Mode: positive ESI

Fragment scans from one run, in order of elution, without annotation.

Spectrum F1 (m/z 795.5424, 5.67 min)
86.0949 [0.008] 125.0973 [0.012] 155.0328 [0.007] 175.1299 [0.009] 189.1114 [0.007] 199.0890 [0.008] 213.1245 [0.007] 245.1386 [0.008] 293.2028 [0.011] 313.2345 [0.007] 327.2146 [0.008] 451.3308 [0.008] 722.4860 [0.008] 731.3299 [0.008] 776.4286 [0.013] 791.4639 [0.010] 791.5071 [0.008] 791.5914 [0.012] 792.4479 [0.015] 793.4418 [0.024] 793.5668 [0.010] 795.5431 [1.000].

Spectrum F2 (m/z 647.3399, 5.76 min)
93.0689 [0.239] 119.0904 [0.118] 145.1010 [0.150] 149.1388 [0.165] 155.1081 [0.100] 163.1147 [0.228] 171.1040 [0.105] 176.0780 [0.113] 184.0722 [0.097] 209.1505 [0.100] 223.1366 [0.134] 347.2137 [0.118] 353.2388 [0.147] 421.2140 [0.110] 450.3754 [0.097] 459.2615 [0.173] 461.3271 [0.100] 631.4535 [0.100] 644.3754 [0.220] 644.4169 [0.129] 645.3916 [0.417] 647.3400 [1.000].

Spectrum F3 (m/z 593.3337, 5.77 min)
132.0660 [0.039] 133.0867 [0.064] 151.1124 [0.035] 169.1183 [0.039] 227.1278 [0.046] 293.2105 [0.037] 319.2528 [0.035] 405.2292 [0.063] 421.2150 [0.073] 432.3292 [0.126] 451.3756 [0.039] 495.3881 [0.139] 512.4154 [0.247] 513.4185 [0.052] 517.2971 [0.044] 517.3706 [1.000] 518.3716 [0.163] 577.3552 [0.046] 590.3810 [0.058] 591.3192 [0.160] 591.3688 [0.234] 593.3295 [0.952].

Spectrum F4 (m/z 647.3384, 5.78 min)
131.0863 [0.113] 149.1363 [0.128] 189.1116 [0.214] 195.1445 [0.107] 227.1274 [0.107] 300.2047 [0.110] 308.2742 [0.116] 373.1579 [0.113] 387.2799 [0.119] 421.2251 [0.128] 433.3509 [0.116] 457.3100 [0.107] 458.3303 [0.125] 520.7525 [0.113] 564.4091 [0.150] 601.3922 [0.168] 611.4851 [0.122] 627.4136 [0.177] 644.3906 [0.141] 645.3494 [0.131] 645.4114 [0.199] 647.3393 [1.000].

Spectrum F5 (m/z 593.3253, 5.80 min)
123.0424 [0.038] 175.1323 [0.035] 177.1082 [0.051] 209.1519 [0.040] 227.1603 [0.040] 283.0172 [0.043] 291.2315 [0.035] 293.2132 [0.037] 369.1927 [0.032] 405.2133 [0.064] 421.2249 [0.060] 432.3273 [0.073] 495.3910 [0.107] 512.4144 [0.326] 512.4818 [0.044] 513.4121 [0.094] 517.3699 [0.708] 518.3727 [0.084] 590.3303 [0.044] 591.3430 [0.175] 591.3642 [0.171] 593.3290 [1.000].

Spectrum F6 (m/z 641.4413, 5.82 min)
137.1347 [0.094] 185.0921 [0.036] 197.1330 [0.040] 223.1149 [0.040] 227.1230 [0.078] 239.1457 [0.035] 392.3094 [0.038] 395.2738 [0.043] 435.3279 [0.058] 467.3297 [0.041] 496.3152 [0.039] 525.2463 [0.041] 561.3969 [1.000] 562.4008 [0.356] 563.4033 [0.053] 605.4149 [0.038] 623.4308 [0.080] 624.4266 [0.053] 625.4327 [0.046] 639.3297 [0.036] 639.3867 [0.062] 641.4345 [0.108].

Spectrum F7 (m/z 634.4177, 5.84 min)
137.0588 [0.031] 142.0862 [0.133] 143.0899 [0.033] 154.0878 [0.297] 172.0982 [0.068] 227.1263 [0.044] 424.3422 [0.046] 436.3410 [0.050] 454.3519 [1.000] 455.3592 [0.256] 472.3618 [0.213] 473.3705 [0.067] 553.3359 [0.038] 556.4448 [0.129] 616.3993 [0.117] 617.4134 [0.041] 631.3948 [0.080] 634.4199 [0.031].

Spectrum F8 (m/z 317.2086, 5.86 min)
85.1002 [0.046] 97.1021 [0.063] 99.0826 [0.068] 123.0796 [0.048] 125.1333 [0.050] 134.0720 [0.050] 137.1430 [0.065] 149.0441 [0.065] 149.0615 [0.070] 151.1474 [0.059] 171.1214 [0.050] 187.1207 [0.065] 199.1514 [0.081] 203.1030 [0.050] 217.1228 [0.065] 240.2411 [0.076] 257.1762 [0.048] 271.2004 [0.059] 296.6945 [0.061] 297.1712 [0.052] 301.2079 [0.063] 317.2115 [1.000].

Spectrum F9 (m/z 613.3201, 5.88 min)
151.1114 [0.063] 169.1242 [0.041] 177.1382 [0.036] 213.1240 [0.038] 251.1252 [0.049] 265.1411 [0.046] 277.2200 [0.032] 311.1493 [0.106] 312.1708 [0.033] 317.2101 [0.267] 325.1621 [0.119] 361.2403 [0.032] 400.2219 [0.033] 493.2765 [0.068] 553.3002 [0.160] 554.3021 [0.058] 555.2982 [0.033] 595.3714 [0.035] 610.3290 [0.035] 611.3467 [0.077] 611.3954 [0.098] 613.3203 [1.000].

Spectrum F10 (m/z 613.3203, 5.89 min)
109.1012 [0.028] 125.0926 [0.022] 151.1102 [0.041] 152.1191 [0.022] 153.0940 [0.027] 189.1174 [0.022] 227.1338 [0.039] 229.2116 [0.022] 245.1483 [0.028] 265.1235 [0.025] 311.1505 [0.039] 317.2076 [0.135] 318.2152 [0.024] 325.1615 [0.071] 326.1661 [0.024] 440.3168 [0.027] 493.2796 [0.051] 553.2953 [0.081] 554.2875 [0.039] 611.3043 [0.061] 611.3491 [0.053] 613.3187 [1.000].

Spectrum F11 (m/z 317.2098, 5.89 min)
86.0984 [0.045] 104.0348 [0.070] 111.1181 [0.066] 115.0557 [0.074] 137.1324 [0.080] 141.0705 [0.049] 147.1140 [0.084] 149.0571 [0.047] 161.1326 [0.111] 173.1333 [0.058] 197.0464 [0.049] 243.0576 [0.047] 255.1311 [0.076] 255.2132 [0.121] 258.1771 [0.047] 273.2238 [0.074] 298.1587 [0.051] 301.2181 [0.080] 301.2685 [0.047] 310.1613 [0.082] 315.1950 [0.070] 317.2080 [1.000].

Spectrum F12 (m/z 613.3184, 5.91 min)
149.0957 [0.047] 151.1112 [0.043] 155.0481 [0.036] 173.1340 [0.040] 177.1298 [0.040] 187.1449 [0.035] 209.1169 [0.051] 223.1326 [0.035] 251.1198 [0.035] 311.1522 [0.130] 317.2076 [0.123] 317.2492 [0.037] 325.1595 [0.057] 393.2156 [0.039] 393.2742 [0.048] 423.2406 [0.059] 494.2830 [0.038] 553.3006 [0.183] 554.2910 [0.048] 594.3730 [0.037] 611.3397 [0.047] 613.3203 [1.000].

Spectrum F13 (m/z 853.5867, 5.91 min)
89.0607 [0.014] 117.0969 [0.013] 135.0807 [0.012] 184.0725 [0.022] 189.1094 [0.017] 191.1788 [0.011] 313.2726 [0.015] 361.1458 [0.011] 383.1654 [0.011] 393.2815 [0.012] 438.1068 [0.013] 467.3091 [0.012] 509.3111 [0.017] 539.3498 [0.013] 835.4572 [0.013] 849.4539 [0.012] 850.4786 [0.015] 850.5873 [0.014] 850.6453 [0.019] 851.4518 [0.014] 851.5662 [0.021] 853.5865 [1.000].

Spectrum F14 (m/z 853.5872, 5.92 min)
115.0739 [0.010] 149.0917 [0.009] 175.1457 [0.020] 184.0722 [0.014] 243.1743 [0.009] 257.1438 [0.012] 265.1367 [0.009] 295.2320 [0.009] 371.2296 [0.011] 383.2419 [0.011] 385.1788 [0.011] 567.3907 [0.010] 849.4630 [0.012] 849.6268 [0.015] 850.4581 [0.014] 850.6185 [0.017] 850.6699 [0.013] 851.0779 [0.012] 851.4161 [0.013] 851.4586 [0.019] 851.5605 [0.018] 853.5854 [1.000].

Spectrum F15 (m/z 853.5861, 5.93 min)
133.1017 [0.009] 184.0704 [0.009] 267.1635 [0.008] 268.1429 [0.008] 321.1813 [0.010] 337.2762 [0.008] 407.2864 [0.010] 432.2352 [0.010] 500.3179 [0.009] 509.3240 [0.009] 561.3589 [0.009] 617.3998 [0.010] 677.4005 [0.009] 757.5642 [0.009] 775.4278 [0.013] 776.5700 [0.012] 816.4470 [0.009] 849.6578 [0.009] 850.4720 [0.013] 850.6277 [0.024] 851.6056 [0.013] 853.5858 [1.000].

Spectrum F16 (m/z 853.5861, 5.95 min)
117.0911 [0.010] 169.0270 [0.011] 177.0941 [0.010] 184.0744 [0.011] 272.1478 [0.011] 275.2081 [0.009] 347.1866 [0.010] 367.2669 [0.010] 375.2259 [0.013] 433.2005 [0.010] 466.2804 [0.010] 501.2776 [0.011] 736.3428 [0.010] 842.0477 [0.011] 849.4454 [0.011] 849.5327 [0.012] 850.4778 [0.017] 850.5964 [0.012] 851.4363 [0.011] 851.5184 [0.011] 851.6204 [0.016] 853.5837 [1.000].

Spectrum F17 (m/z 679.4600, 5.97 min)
97.0994 [0.064] 135.1204 [0.047] 177.1091 [0.059] 184.0734 [0.092] 201.0946 [0.056] 227.1270 [0.053] 291.1946 [0.052] 293.2097 [0.050] 323.2039 [0.086] 341.2093 [0.087] 342.2168 [0.078] 342.2602 [0.053] 359.2238 [0.110] 360.2234 [0.074] 364.2124 [0.052] 386.1962 [0.051] 499.7328 [0.057] 676.4128 [0.058] 677.3688 [0.087] 677.4272 [0.083] 677.4879 [0.094] 679.4576 [1.000].

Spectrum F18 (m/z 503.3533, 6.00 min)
89.0601 [0.069] 117.0932 [0.037] 175.1362 [0.040] 177.1124 [0.098] 213.1147 [0.035] 221.1423 [0.039] 245.1396 [0.053] 277.0053 [0.036] 397.1787 [0.040] 415.1845 [0.205] 433.1932 [0.298] 434.1919 [0.046] 438.1948 [0.033] 451.2083 [0.197] 456.2090 [0.123] 457.2120 [0.036] 483.3277 [0.036] 485.3336 [0.042] 487.3424 [0.036] 501.3203 [0.077] 501.3734 [0.092] 503.3531 [1.000].

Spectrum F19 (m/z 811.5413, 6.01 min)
105.0749 [0.008] 107.0902 [0.012] 109.1025 [0.008] 126.0655 [0.008] 133.0888 [0.014] 177.1284 [0.008] 183.1168 [0.008] 199.1360 [0.007] 231.1234 [0.010] 313.2817 [0.009] 321.3757 [0.008] 326.2022 [0.008] 513.3165 [0.011] 514.3119 [0.008] 613.3380 [0.008] 793.4785 [0.008] 807.5882 [0.027] 808.4703 [0.022] 808.5864 [0.025] 809.4244 [0.015] 809.4779 [0.023] 811.5398 [1.000].

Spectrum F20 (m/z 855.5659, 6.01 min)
133.0858 [0.016] 187.1145 [0.015] 242.2895 [0.016] 259.1520 [0.018] 513.3223 [0.016] 851.4263 [0.016] 851.5650 [0.046] 851.6239 [0.041] 852.4363 [0.017] 852.5834 [0.050] 853.4417 [0.040] 853.5843 [0.471] 855.5688 [1.000].

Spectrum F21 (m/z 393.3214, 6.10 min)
79.0595 [0.111] 83.0870 [0.141] 85.1014 [0.924] 89.0585 [0.884] 99.1156 [0.222] 133.0846 [0.365] 141.1630 [1.000] 142.1707 [0.141] 177.1146 [0.343] 181.0893 [0.081] 195.1228 [0.600] 196.1265 [0.166] 201.0480 [0.088] 209.1409 [0.091] 225.0389 [0.103] 225.0620 [0.204] 226.0514 [0.081] 227.0353 [0.171] 227.1979 [0.176] 235.1660 [0.096] 253.1655 [0.927] 301.0667 [0.091].

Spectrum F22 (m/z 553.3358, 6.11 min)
89.0609 [0.042] 117.0897 [0.040] 135.1192 [0.041] 175.1314 [0.060] 199.1024 [0.038] 211.0934 [0.050] 227.1265 [0.098] 227.2000 [0.152] 228.2053 [0.043] 291.1892 [0.044] 365.2295 [0.078] 369.2251 [0.036] 371.2429 [0.038] 372.2563 [0.039] 393.2271 [0.060] 413.3305 [0.037] 535.3237 [0.119] 537.3328 [0.035] 539.3809 [0.039] 550.3430 [0.039] 551.3303 [0.089] 553.3339 [1.000].

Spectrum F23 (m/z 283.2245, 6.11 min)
126.1346 [0.056] 134.9971 [0.079] 139.1148 [0.076] 143.1043 [0.054] 145.1029 [0.079] 171.0765 [0.087] 171.1139 [0.054] 177.1658 [0.054] 179.1436 [0.087] 183.0818 [0.082] 188.0833 [0.085] 194.0918 [0.090] 209.0801 [0.054] 219.2096 [0.065] 220.1462 [0.062] 221.1543 [0.087] 225.1250 [0.065] 243.1306 [0.056] 245.0564 [0.062] 245.2300 [0.059] 255.1606 [0.079] 283.2258 [1.000].

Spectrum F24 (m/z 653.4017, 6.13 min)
89.0605 [0.043] 135.1185 [0.030] 137.1282 [0.027] 143.0888 [0.031] 151.1099 [0.030] 184.0745 [0.061] 193.1227 [0.034] 211.1396 [0.035] 213.1911 [0.035] 279.2353 [0.036] 357.2142 [0.028] 391.3270 [0.033] 397.2766 [0.030] 465.3000 [0.056] 636.4283 [0.030] 639.4460 [0.033] 646.3504 [0.028] 649.4422 [0.029] 650.3558 [0.046] 650.4662 [0.029] 651.3827 [0.130] 653.4030 [1.000].

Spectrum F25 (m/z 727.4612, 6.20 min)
185.0810 [0.022] 199.0948 [0.022] 210.1163 [0.018] 227.1299 [0.019] 228.1360 [0.020] 247.2093 [0.024] 292.1975 [0.021] 347.3176 [0.023] 375.1928 [0.019] 383.2294 [0.022] 427.2119 [0.019] 485.3147 [0.043] 535.3342 [0.022] 539.3517 [0.025] 559.3088 [0.019] 641.3644 [0.052] 642.3378 [0.039] 723.4752 [0.027] 724.4540 [0.054] 725.3362 [0.020] 725.4446 [0.077] 727.4583 [1.000].

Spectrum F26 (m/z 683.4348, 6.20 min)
135.1183 [0.032] 172.1047 [0.018] 184.0753 [0.031] 190.1071 [0.020] 197.8174 [0.018] 199.0944 [0.022] 301.1779 [0.022] 319.2169 [0.020] 324.2479 [0.024] 383.2190 [0.029] 389.2630 [0.030] 483.3783 [0.026] 500.3922 [0.086] 518.4092 [0.064] 519.4031 [0.066] 597.3273 [0.048] 598.3162 [0.020] 679.4564 [0.021] 680.4131 [0.039] 681.3566 [0.038] 681.4342 [0.067] 683.4331 [1.000].

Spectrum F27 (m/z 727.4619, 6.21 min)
119.0861 [0.027] 155.1044 [0.021] 171.0639 [0.018] 184.0775 [0.036] 199.0912 [0.031] 211.1330 [0.021] 227.1250 [0.018] 291.1875 [0.019] 415.2274 [0.018] 415.2837 [0.020] 427.2132 [0.031] 429.2190 [0.019] 429.2863 [0.021] 641.3486 [0.037] 642.3549 [0.032] 723.4232 [0.023] 723.4990 [0.018] 724.4487 [0.020] 724.5091 [0.053] 725.4172 [0.037] 725.5208 [0.020] 727.4583 [1.000].

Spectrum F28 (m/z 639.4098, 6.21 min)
184.0714 [0.038] 189.1109 [0.023] 199.0941 [0.021] 207.1159 [0.023] 215.0910 [0.030] 278.1538 [0.023] 297.2379 [0.021] 331.1848 [0.023] 353.2144 [0.025] 453.3518 [0.023] 469.3636 [0.023] 479.2509 [0.021] 553.2982 [0.041] 567.3200 [0.023] 623.3986 [0.021] 623.4370 [0.027] 625.4229 [0.022] 636.4518 [0.022] 636.8974 [0.021] 637.3578 [0.052] 637.4150 [0.074] 639.4094 [1.000].

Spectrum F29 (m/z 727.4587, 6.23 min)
89.0626 [0.020] 125.0974 [0.031] 175.1103 [0.019] 185.1348 [0.019] 189.1118 [0.026] 227.1293 [0.038] 261.2235 [0.021] 376.2121 [0.023] 391.2038 [0.019] 401.2208 [0.019] 415.2295 [0.033] 427.2217 [0.020] 429.1996 [0.028] 467.3205 [0.029] 539.3593 [0.031] 641.3478 [0.022] 708.4430 [0.023] 711.4135 [0.019] 724.4553 [0.051] 725.4100 [0.072] 725.4577 [0.104] 727.4583 [1.000].

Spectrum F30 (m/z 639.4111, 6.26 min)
89.0591 [0.037] 113.0591 [0.036] 135.1181 [0.028] 137.1280 [0.031] 183.1097 [0.022] 184.0738 [0.025] 197.1315 [0.025] 217.1435 [0.025] 263.1385 [0.022] 277.1834 [0.035] 423.3299 [0.021] 453.3412 [0.025] 461.3694 [0.029] 553.2942 [0.022] 554.3093 [0.035] 555.2980 [0.022] 633.4138 [0.035] 636.3434 [0.038] 636.3937 [0.033] 636.4369 [0.027] 637.4143 [0.059] 639.4069 [1.000].

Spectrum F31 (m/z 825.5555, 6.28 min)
86.0973 [0.006] 101.0972 [0.006] 184.0768 [0.007] 356.1446 [0.007] 375.2038 [0.006] 465.2214 [0.007] 471.2358 [0.013] 479.2931 [0.007] 483.2775 [0.007] 509.2670 [0.010] 515.2627 [0.008] 516.2700 [0.010] 527.3588 [0.007] 600.8250 [0.007] 821.5976 [0.028] 822.5035 [0.007] 822.6219 [0.013] 823.4537 [0.042] 823.5334 [0.050] 823.6140 [0.010] 824.0380 [0.009] 825.5533 [1.000].

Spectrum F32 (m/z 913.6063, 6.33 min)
89.0585 [0.009] 909.6155 [0.089] 910.6223 [0.056] 911.5161 [0.009] 911.6223 [0.024] 913.6075 [1.000].

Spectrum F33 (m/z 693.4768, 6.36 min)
691.3690 [0.012] 693.4766 [1.000].

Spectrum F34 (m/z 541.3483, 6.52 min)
89.0606 [0.060] 117.0918 [0.056] 133.0838 [0.062] 134.0893 [0.045] 141.1631 [0.056] 171.1024 [0.055] 221.1588 [0.044] 227.1302 [0.110] 239.1510 [0.048] 243.1257 [0.038] 245.1377 [0.062] 353.2642 [0.043] 371.2406 [0.038] 521.3553 [0.042] 523.3527 [0.057] 523.3923 [0.043] 538.3333 [0.062] 538.8297 [0.060] 539.3411 [0.104] 539.4235 [0.079] 539.8470 [0.052] 541.3457 [1.000].

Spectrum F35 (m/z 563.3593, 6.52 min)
85.1034 [0.032] 89.0601 [0.039] 133.0867 [0.035] 175.1359 [0.034] 402.3589 [0.031] 560.3400 [0.049] 561.3969 [1.000] 563.3573 [0.744].

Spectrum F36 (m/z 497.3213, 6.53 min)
85.0998 [0.073] 89.0583 [0.142] 99.1133 [0.029] 133.0850 [0.113] 156.0882 [0.024] 163.1117 [0.032] 163.1467 [0.024] 175.1485 [0.024] 177.1129 [0.031] 221.1384 [0.035] 232.1327 [0.025] 256.1690 [0.024] 257.2386 [0.027] 276.1544 [0.026] 301.2670 [0.036] 309.1877 [0.024] 402.3189 [0.025] 486.3370 [0.039] 494.3170 [0.064] 494.8102 [0.060] 495.3233 [0.277] 497.3204 [1.000].

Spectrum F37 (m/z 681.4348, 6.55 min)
184.0734 [0.042] 343.2155 [0.024] 401.2702 [0.025] 435.3127 [0.030] 479.2643 [0.024] 492.3318 [0.023] 493.3299 [0.042] 503.3181 [0.028] 519.3314 [0.025] 591.3355 [0.027] 661.4178 [0.044] 662.4521 [0.028] 663.4034 [0.024] 665.5222 [0.024] 677.4221 [0.031] 678.3729 [0.029] 678.4302 [0.088] 678.4614 [0.082] 679.3386 [0.026] 679.4431 [0.125] 679.9294 [0.027] 681.4366 [1.000].

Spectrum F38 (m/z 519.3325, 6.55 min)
85.1026 [0.045] 133.0842 [0.064] 141.1643 [0.063] 177.1116 [0.051] 221.1386 [0.044] 516.3184 [0.084] 516.3702 [0.058] 516.8560 [0.042] 517.3696 [0.994] 519.3323 [1.000].

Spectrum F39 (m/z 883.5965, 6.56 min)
83.0515 [0.007] 89.0603 [0.007] 117.0894 [0.007] 125.0945 [0.007] 134.0884 [0.010] 139.1117 [0.009] 213.1176 [0.007] 252.2077 [0.008] 471.2922 [0.008] 521.3460 [0.009] 559.3263 [0.007] 669.8578 [0.008] 697.4672 [0.009] 879.4849 [0.010] 879.5115 [0.012] 879.6089 [0.031] 880.5203 [0.011] 880.6094 [0.023] 881.5828 [0.027] 881.6349 [0.027] 881.7004 [0.007] 883.5963 [1.000].

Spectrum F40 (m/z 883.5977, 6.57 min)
159.1225 [0.008] 161.0611 [0.008] 184.0714 [0.008] 217.1892 [0.008] 227.1193 [0.009] 275.1934 [0.010] 277.2148 [0.008] 371.1960 [0.008] 445.2800 [0.009] 505.3099 [0.008] 539.3322 [0.010] 560.3071 [0.009] 586.3143 [0.008] 667.4239 [0.009] 830.7318 [0.008] 847.3696 [0.009] 879.5465 [0.019] 879.6294 [0.030] 880.6025 [0.034] 881.4731 [0.008] 881.5969 [0.033] 883.5974 [1.000].

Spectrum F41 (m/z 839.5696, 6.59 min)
85.1019 [0.006] 123.0519 [0.005] 133.0983 [0.007] 184.0725 [0.008] 189.1140 [0.006] 257.2476 [0.007] 314.2806 [0.005] 315.1106 [0.005] 429.2942 [0.006] 477.2837 [0.005] 504.2777 [0.005] 585.3367 [0.005] 607.3529 [0.005] 835.4738 [0.006] 835.5986 [0.023] 836.5095 [0.007] 836.6019 [0.009] 837.4720 [0.009] 837.5274 [0.017] 837.5871 [0.018] 838.0568 [0.006] 839.5705 [1.000].

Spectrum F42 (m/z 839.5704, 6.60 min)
133.0832 [0.009] 184.0750 [0.012] 259.1779 [0.007] 263.0428 [0.008] 371.2350 [0.008] 439.2834 [0.008] 511.3478 [0.008] 561.4019 [0.009] 575.3447 [0.007] 647.4219 [0.007] 821.3892 [0.009] 835.4857 [0.008] 835.5638 [0.016] 835.6215 [0.016] 836.4875 [0.014] 836.5416 [0.023] 836.5893 [0.024] 837.4825 [0.014] 837.5319 [0.022] 837.5854 [0.038] 837.7095 [0.007] 839.5701 [1.000].

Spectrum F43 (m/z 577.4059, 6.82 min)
397.3462 [1.000] 398.3498 [0.389] 415.3601 [0.055] 575.3682 [0.080] 575.4085 [0.112].

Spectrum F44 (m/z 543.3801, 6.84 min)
81.0321 [0.723] 99.0824 [0.251] 115.0687 [0.152] 117.0911 [1.000] 157.1027 [0.436] 175.1336 [0.452] 186.1230 [0.759] 215.1455 [0.538] 227.1234 [0.152] 233.1763 [0.304] 245.1429 [0.297] 313.1994 [0.195] 331.2110 [0.317] 389.2506 [0.287] 429.2805 [0.182] 447.2939 [0.218] 487.3232 [0.155] 503.3163 [0.248] 505.3234 [0.218] 540.3640 [0.188] 541.3588 [0.218] 543.3834 [0.248].

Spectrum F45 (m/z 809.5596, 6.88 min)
125.0970 [0.005] 151.1124 [0.007] 189.0895 [0.005] 221.1159 [0.006] 246.1434 [0.006] 259.2108 [0.006] 293.1985 [0.009] 317.1349 [0.005] 420.2324 [0.006] 479.3093 [0.006] 517.3477 [0.005] 628.5139 [0.008] 761.4620 [0.007] 805.4647 [0.013] 805.5914 [0.010] 806.5112 [0.009] 806.5525 [0.010] 806.6133 [0.008] 807.4605 [0.018] 807.5021 [0.018] 807.5432 [0.016] 809.5610 [1.000].

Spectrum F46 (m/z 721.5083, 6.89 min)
117.0792 [0.007] 123.1210 [0.006] 149.0938 [0.005] 161.0867 [0.006] 184.0737 [0.020] 211.0972 [0.007] 279.1422 [0.005] 323.1354 [0.007] 337.2201 [0.006] 397.2849 [0.006] 427.3795 [0.006] 463.2957 [0.006] 465.3633 [0.007] 469.2643 [0.006] 533.3212 [0.007] 535.3616 [0.006] 717.6097 [0.006] 718.4169 [0.006] 718.4776 [0.013] 719.4332 [0.059] 719.5879 [0.010] 721.5073 [1.000].

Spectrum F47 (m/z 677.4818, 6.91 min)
145.0844 [0.006] 155.1112 [0.009] 184.0731 [0.014] 227.1278 [0.006] 261.2003 [0.005] 403.2379 [0.006] 435.2525 [0.006] 439.3697 [0.005] 497.3662 [0.008] 517.3503 [0.005] 541.3872 [0.006] 547.1385 [0.005] 657.3757 [0.005] 657.4530 [0.008] 662.4739 [0.005] 674.4551 [0.010] 675.4143 [0.031] 675.4562 [0.021] 677.4809 [1.000].

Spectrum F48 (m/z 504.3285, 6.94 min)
89.0602 [0.028] 117.0892 [0.023] 133.0853 [0.073] 155.0991 [0.032] 166.0925 [0.027] 177.1115 [0.046] 232.1290 [0.026] 233.1246 [0.016] 245.1304 [0.014] 308.2320 [0.031] 381.2303 [0.014] 395.2260 [0.044] 465.3329 [0.028] 466.3338 [0.016] 477.2439 [0.016] 493.3302 [0.034] 493.8417 [0.045] 501.3737 [0.198] 502.3182 [0.068] 502.3725 [0.145] 502.7596 [0.017] 504.3276 [1.000].

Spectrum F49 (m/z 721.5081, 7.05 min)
718.5607 [0.006] 721.5069 [1.000].

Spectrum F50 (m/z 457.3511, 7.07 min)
121.1006 [0.009] 173.1318 [0.011] 395.3233 [0.009] 421.3465 [0.021] 437.3392 [0.033] 439.3577 [0.043] 440.3644 [0.015] 455.3524 [0.273] 457.3501 [1.000].

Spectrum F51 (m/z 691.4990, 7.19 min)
89.0601 [0.012] 133.0848 [0.017] 223.1354 [0.007] 273.1872 [0.009] 326.2122 [0.008] 326.2669 [0.011] 347.3221 [0.010] 363.2681 [0.008] 369.2434 [0.011] 369.2958 [0.012] 528.4266 [0.013] 669.0767 [0.008] 681.4933 [0.008] 683.4352 [0.010] 688.4554 [0.013] 688.7467 [0.012] 689.1161 [0.017] 689.1954 [0.012] 689.4314 [0.035] 689.4967 [0.015] 689.7791 [0.017] 691.4989 [1.000].

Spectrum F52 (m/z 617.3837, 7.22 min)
85.1008 [0.046] 124.0787 [0.029] 133.0849 [0.058] 177.1110 [0.041] 182.9693 [0.031] 188.1048 [0.051] 243.9441 [0.028] 245.9407 [0.045] 274.9281 [0.045] 322.2412 [0.031] 331.9551 [0.073] 388.2829 [0.028] 393.9727 [0.035] 455.9859 [0.044] 475.9945 [0.060] 540.0060 [0.078] 558.0154 [0.037] 610.3973 [0.032] 614.4136 [0.040] 615.4205 [0.097] 615.7267 [0.085] 617.3840 [1.000].

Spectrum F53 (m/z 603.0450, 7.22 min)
89.0615 [0.096] 117.0925 [0.057] 133.0870 [0.115] 155.1010 [0.043] 166.0889 [0.059] 175.1348 [0.052] 177.1124 [0.091] 186.1233 [0.030] 188.1046 [0.091] 210.1157 [0.038] 215.1509 [0.030] 221.1328 [0.027] 232.1284 [0.030] 244.1672 [0.031] 279.8238 [0.028] 505.3444 [0.029] 595.3774 [0.027] 595.7125 [0.060] 600.7015 [0.030] 601.0536 [0.112] 601.3874 [0.090] 603.0410 [1.000].

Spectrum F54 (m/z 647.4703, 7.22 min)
89.0619 [0.024] 109.1023 [0.011] 117.0899 [0.022] 133.0874 [0.012] 166.0955 [0.013] 172.1069 [0.011] 175.1304 [0.011] 177.1108 [0.011] 184.0741 [0.031] 185.1185 [0.019] 186.1205 [0.016] 188.0986 [0.015] 244.1647 [0.014] 265.1453 [0.013] 293.7099 [0.010] 325.2781 [0.013] 419.2547 [0.014] 626.2538 [0.009] 645.0762 [0.045] 645.4186 [0.048] 645.7538 [0.020] 647.4713 [1.000].

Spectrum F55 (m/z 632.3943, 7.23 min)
89.0601 [0.136] 108.0866 [0.046] 133.0857 [0.066] 137.1095 [0.033] 166.0914 [0.067] 166.1275 [0.071] 175.1375 [0.053] 199.1224 [0.042] 215.1432 [0.032] 221.1350 [0.043] 224.1648 [0.035] 232.1265 [0.062] 233.1765 [0.038] 273.1865 [0.038] 298.1696 [0.035] 571.4398 [0.061] 628.9066 [0.131] 629.4069 [0.087] 630.0538 [0.037] 630.4032 [0.185] 630.7441 [0.122] 632.3914 [1.000].

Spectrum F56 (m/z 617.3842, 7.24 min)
89.0598 [0.086] 133.0889 [0.103] 144.0790 [0.078] 177.1087 [0.071] 243.9397 [0.050] 245.9393 [0.050] 246.9242 [0.052] 254.1465 [0.054] 285.9506 [0.049] 289.9436 [0.054] 317.1752 [0.069] 331.9537 [0.066] 455.9803 [0.049] 475.9949 [0.127] 477.9846 [0.065] 540.0015 [0.116] 558.0164 [0.056] 613.9258 [0.064] 614.4167 [0.073] 615.4268 [0.108] 615.7323 [0.155] 617.3846 [1.000].

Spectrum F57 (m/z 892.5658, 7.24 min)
89.0590 [0.025] 133.0873 [0.037] 166.0927 [0.014] 211.0809 [0.013] 309.7052 [0.015] 314.2876 [0.013] 375.2007 [0.026] 423.3636 [0.014] 457.2944 [0.013] 639.3583 [0.016] 765.4388 [0.015] 835.5593 [0.012] 859.5524 [0.012] 882.1145 [0.016] 888.5605 [0.014] 888.6198 [0.013] 889.0303 [0.017] 889.5628 [0.044] 889.6597 [0.012] 890.0845 [0.130] 890.5938 [0.167] 892.5653 [1.000].

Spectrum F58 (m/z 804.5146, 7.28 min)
89.0597 [0.021] 117.0942 [0.008] 133.0870 [0.024] 177.1114 [0.033] 184.0739 [0.024] 199.1283 [0.007] 221.1382 [0.014] 243.1514 [0.008] 265.1625 [0.011] 313.3100 [0.010] 771.5047 [0.009] 772.0103 [0.009] 793.5193 [0.015] 801.4631 [0.007] 801.5063 [0.011] 802.0355 [0.226] 802.5372 [0.157] 804.5127 [1.000].

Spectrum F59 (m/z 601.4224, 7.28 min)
81.0312 [0.204] 99.0804 [0.316] 101.0966 [0.109] 117.0902 [0.523] 157.1025 [0.301] 175.1328 [0.315] 186.1234 [1.000] 215.1455 [0.531] 233.1763 [0.326] 244.1662 [0.435] 255.1534 [0.165] 273.1874 [0.227] 291.2122 [0.138] 313.1984 [0.118] 331.2091 [0.181] 389.2504 [0.361] 390.2474 [0.120] 447.2959 [0.271] 487.3280 [0.097] 505.3376 [0.188] 563.3806 [0.106] 601.4314 [0.224].

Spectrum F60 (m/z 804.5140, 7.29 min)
89.0607 [0.028] 117.0921 [0.012] 133.0860 [0.031] 144.0759 [0.007] 177.1144 [0.030] 178.1151 [0.009] 184.0729 [0.020] 199.1255 [0.010] 221.1513 [0.006] 254.1453 [0.010] 269.2838 [0.006] 377.2120 [0.015] 435.2224 [0.006] 771.5026 [0.008] 772.0068 [0.010] 789.4545 [0.008] 794.0408 [0.006] 800.4874 [0.006] 801.0674 [0.007] 802.0334 [0.124] 802.5366 [0.155] 804.5129 [1.000].

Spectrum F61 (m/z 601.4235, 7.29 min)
81.0322 [0.293] 87.0457 [0.173] 99.0777 [0.200] 117.0913 [0.758] 157.1034 [0.254] 157.1212 [0.171] 175.1315 [0.461] 186.1241 [1.000] 206.1395 [0.163] 215.1449 [0.872] 233.1783 [0.291] 244.1666 [0.609] 273.1854 [0.455] 302.2089 [0.219] 331.2123 [0.274] 389.2505 [0.507] 390.2537 [0.129] 447.2985 [0.507] 505.3368 [0.579] 563.3755 [0.280] 564.3810 [0.194] 601.4149 [0.170].

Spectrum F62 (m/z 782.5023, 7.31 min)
89.0618 [0.015] 117.0925 [0.006] 133.0864 [0.032] 144.0775 [0.008] 177.1117 [0.017] 221.1399 [0.016] 313.3133 [0.009] 333.1887 [0.007] 377.2160 [0.008] 419.2192 [0.007] 421.2394 [0.006] 738.4728 [0.006] 749.4930 [0.012] 749.9925 [0.009] 750.4973 [0.006] 771.5034 [0.015] 772.0200 [0.010] 772.5065 [0.010] 779.5450 [0.038] 780.0224 [0.175] 780.5270 [0.155] 782.5008 [1.000].

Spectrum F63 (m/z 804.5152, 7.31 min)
89.0604 [0.027] 133.0852 [0.027] 144.0760 [0.013] 175.0943 [0.010] 177.1138 [0.022] 184.0762 [0.018] 210.1155 [0.009] 221.1389 [0.018] 254.1424 [0.017] 265.1639 [0.011] 760.9879 [0.013] 771.5072 [0.011] 772.0187 [0.014] 772.5065 [0.012] 793.5186 [0.011] 794.0213 [0.018] 800.4823 [0.009] 800.5394 [0.011] 801.5135 [0.012] 802.0352 [0.154] 802.5346 [0.167] 804.5152 [1.000].
